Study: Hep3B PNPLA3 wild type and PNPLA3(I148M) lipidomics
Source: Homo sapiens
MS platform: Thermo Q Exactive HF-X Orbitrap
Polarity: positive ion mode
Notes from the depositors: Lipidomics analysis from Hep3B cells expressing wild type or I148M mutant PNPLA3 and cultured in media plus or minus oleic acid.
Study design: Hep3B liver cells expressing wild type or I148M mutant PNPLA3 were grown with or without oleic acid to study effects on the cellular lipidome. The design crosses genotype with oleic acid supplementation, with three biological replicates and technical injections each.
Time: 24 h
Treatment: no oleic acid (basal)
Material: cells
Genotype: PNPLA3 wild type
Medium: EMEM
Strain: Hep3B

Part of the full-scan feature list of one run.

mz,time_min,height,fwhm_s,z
732.5503,19.76,1.3e6,25,-
601.5188,19.78,5.0e6,5,-
1654.4124,19.78,2.6e6,7,1
1725.4812,19.78,2.2e6,6,1
927.7395,19.78,1.7e6,5,-
211.9358,19.78,6.3e5,8,-
1675.4733,19.79,6.9e6,7,1
573.4874,19.79,6.9e6,15,1
901.7255,19.79,4.9e6,5,1
1674.4616,19.79,2.7e6,6,-
952.7971,19.79,2.2e6,4,-
839.5970,19.79,1.7e6,13,-
1682.4376,19.79,1.4e6,9,-
840.5875,19.79,1.3e6,7,-
918.7037,19.79,1.1e6,5,-
701.5827,19.79,1.0e6,7,-
747.6618,19.79,9.9e5,10,-
900.7408,19.79,8.9e5,12,-
211.6848,19.79,8.6e5,10,-
964.9094,19.79,8.4e5,11,-
211.6900,19.79,7.7e5,10,-
1420.0100,19.79,6.3e5,9,-
902.7793,19.81,6.2e6,12,1
867.6837,19.81,5.2e6,12,1
853.7167,19.81,3.2e6,11,-
824.7516,19.81,2.5e6,5,-
1699.4770,19.81,2.3e6,5,1
1024.8322,19.81,1.8e6,4,1
846.8284,19.81,1.7e6,9,-
854.0048,19.81,1.7e6,7,-
843.6715,19.81,1.6e6,6,-
1673.4597,19.81,1.4e6,6,-
1461.0512,19.81,8.8e5,9,-
875.7089,19.82,4.4e6,4,1
1250.1364,19.82,2.5e6,4,1
1267.1603,19.82,2.3e6,6,1
891.6830,19.82,1.4e6,4,-
600.4678,19.82,1.1e6,25,-
761.5878,19.82,9.5e5,23,-
730.6597,19.82,8.6e5,9,-
1706.4441,19.82,8.3e5,9,-
998.8166,19.84,6.7e6,5,1
985.8796,19.84,2.4e6,163,-
968.8830,19.84,1.3e6,24,-
217.1046,19.84,1.1e6,11,-
1435.0370,19.84,6.5e5,6,-
313.3211,19.85,1.7e6,167,-
1611.4444,19.85,1.7e6,12,-
1681.4337,19.85,1.7e6,11,-
1446.0252,19.85,1.4e6,23,-
571.4610,19.85,7.8e5,8,-
869.6880,19.86,1.3e6,9,-
1585.4313,19.86,1.3e6,4,-
1707.4482,19.88,1.1e6,9,-
788.6803,19.88,1.1e6,4,-
915.7402,19.88,9.3e5,4,-
1616.3945,19.88,7.8e5,6,-
1027.9113,19.88,7.7e5,8,-
234.0971,19.88,7.4e5,9,-
928.7960,19.89,3.8e6,11,1
893.6992,19.89,3.7e6,7,1
904.7440,19.89,2.7e6,5,-
760.5835,19.89,1.8e6,26,-
889.7255,19.89,1.1e6,6,-
955.8148,19.89,1.0e6,4,-
702.5363,19.89,9.7e5,11,-
1754.5238,19.89,8.4e5,4,-
708.6085,19.89,8.0e5,6,-
723.5107,19.89,6.2e5,5,-
683.6084,19.91,4.5e6,124,-
746.5629,19.91,1.1e6,19,-
1406.0114,19.91,1.1e6,11,-
680.4794,19.91,9.0e5,13,-
818.7231,19.91,7.3e5,4,-
1423.0373,19.92,7.6e6,14,1
589.5188,19.92,6.6e6,6,1
972.8007,19.92,4.1e6,5,1
599.5029,19.92,2.9e6,7,1
953.7564,19.92,2.4e6,5,1
683.6564,19.92,2.0e6,76,-
482.4050,19.92,1.8e6,332,-
1796.4874,19.92,1.5e6,4,1
1728.5061,19.92,1.4e6,15,1
855.7415,19.92,1.2e6,11,-
468.3894,19.92,8.2e5,23,-
752.7120,19.92,7.7e5,6,-
1716.5073,19.94,2.7e6,10,1
917.7991,19.94,2.6e6,5,1
1450.0562,19.94,2.2e6,15,1
1612.4488,19.94,1.8e6,8,1
1704.5064,19.94,1.7e6,5,-
1407.0128,19.94,1.6e6,11,-
1476.0704,19.94,1.5e6,12,-
1668.4301,19.94,1.1e6,10,1
726.6925,19.94,1.1e6,14,-
717.6136,19.94,9.2e5,18,-
672.5257,19.94,9.1e5,22,-
313.2736,19.94,6.7e5,19,-
1663.4745,19.95,4.4e6,9,1
855.6842,19.95,4.2e6,9,1
